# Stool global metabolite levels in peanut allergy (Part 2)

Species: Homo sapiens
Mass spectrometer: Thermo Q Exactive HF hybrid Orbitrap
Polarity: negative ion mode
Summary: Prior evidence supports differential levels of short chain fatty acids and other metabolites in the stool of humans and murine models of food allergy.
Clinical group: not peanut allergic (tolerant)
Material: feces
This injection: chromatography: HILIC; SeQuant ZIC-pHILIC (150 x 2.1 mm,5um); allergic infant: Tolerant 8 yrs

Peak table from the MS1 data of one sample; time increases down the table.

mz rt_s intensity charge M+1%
148.075 496 4.8e4 - -
147.066 496 4.3e4 - -
232.073 496 3.9e4 - -
74.990 496 3.9e4 - -
167.035 497 2.6e5 - -
221.066 497 1.9e5 - -
121.029 497 1.7e5 - -
413.123 497 1.0e5 - -
315.039 497 9.3e4 - -
175.061 497 6.8e4 - -
229.072 497 3.9e4 - -
91.039 499 1.1e5 - -
116.094 499 9.9e4 - -
124.966 499 5.8e4 - -
333.130 499 5.1e4 - -
234.052 500 2.0e5 - -
203.056 500 1.4e5 - -
259.072 500 9.3e4 - -
149.071 500 8.8e4 - -
216.087 500 7.4e4 - -
207.050 500 6.3e4 - -
343.235 500 5.9e4 - -
179.082 500 5.8e4 - -
245.067 500 5.5e4 - -
239.103 500 5.0e4 - -
287.077 502 9.1e4 - -
108.049 502 8.2e4 - -
194.012 502 6.4e4 - -
173.006 502 5.8e4 - -
346.081 502 4.9e4 - -
129.055 502 4.4e4 - -
460.139 503 7.2e4 - -
103.998 503 4.8e4 - -
375.086 503 4.4e4 - -
344.183 505 1.1e5 1 18
137.104 505 6.9e4 - -
115.039 505 5.2e4 - -
201.124 505 4.2e4 - -
137.024 505 3.9e4 - -
94.029 505 3.9e4 - -
288.066 506 2.2e5 1 13
90.970 506 9.1e4 - -
234.008 506 8.6e4 - -
193.035 506 7.9e4 - -
256.094 506 7.8e4 - -
267.099 506 7.8e4 - -
191.056 506 7.5e4 - -
99.044 506 7.2e4 - -
496.114 506 7.1e4 - -
79.956 506 6.6e4 - -
236.068 506 6.6e4 - -
255.990 506 5.4e4 - -
231.051 506 5.3e4 - -
136.040 506 4.9e4 - -
201.124 506 4.7e4 - -
114.055 506 4.6e4 - -
175.024 506 4.4e4 - -
212.000 506 4.0e4 - -
328.060 506 4.0e4 - -
235.082 507 1.6e5 - -
257.067 507 1.4e5 - -
393.097 507 1.3e5 - -
120.049 507 1.2e5 - -
243.051 507 7.9e4 - -
119.034 507 6.7e4 - -
461.080 507 6.2e4 - -
136.040 507 6.1e4 - -
433.092 507 5.7e4 - -
195.049 507 4.9e4 - -
242.111 507 4.8e4 - -
391.107 507 4.7e4 - -
92.021 507 4.5e4 - -
94.996 507 4.3e4 - -
172.048 509 2.0e5 - -
131.034 509 6.9e4 - -
280.113 509 4.1e4 - -
71.013 510 1.1e5 - -
164.071 510 4.9e4 - -
79.956 510 3.9e4 - -
324.041 512 1.1e5 - -
188.056 512 9.9e4 - -
158.045 512 9.7e4 - -
293.114 512 6.5e4 - -
103.998 512 4.5e4 - -
216.099 512 4.3e4 - -
289.093 512 4.2e4 - -
121.029 513 1.4e5 - -
172.992 513 1.4e5 - -
100.039 513 6.4e4 - -
91.039 513 6.1e4 - -
392.087 513 4.6e4 - -
113.024 514 9.3e4 - -
131.034 514 8.0e4 - -
217.028 514 5.0e4 - -
137.060 516 2.0e5 - -
323.030 516 1.3e5 - -
143.034 516 6.7e4 - -
119.034 516 5.9e4 - -
171.036 516 5.2e4 - -
120.050 516 4.7e4 - -
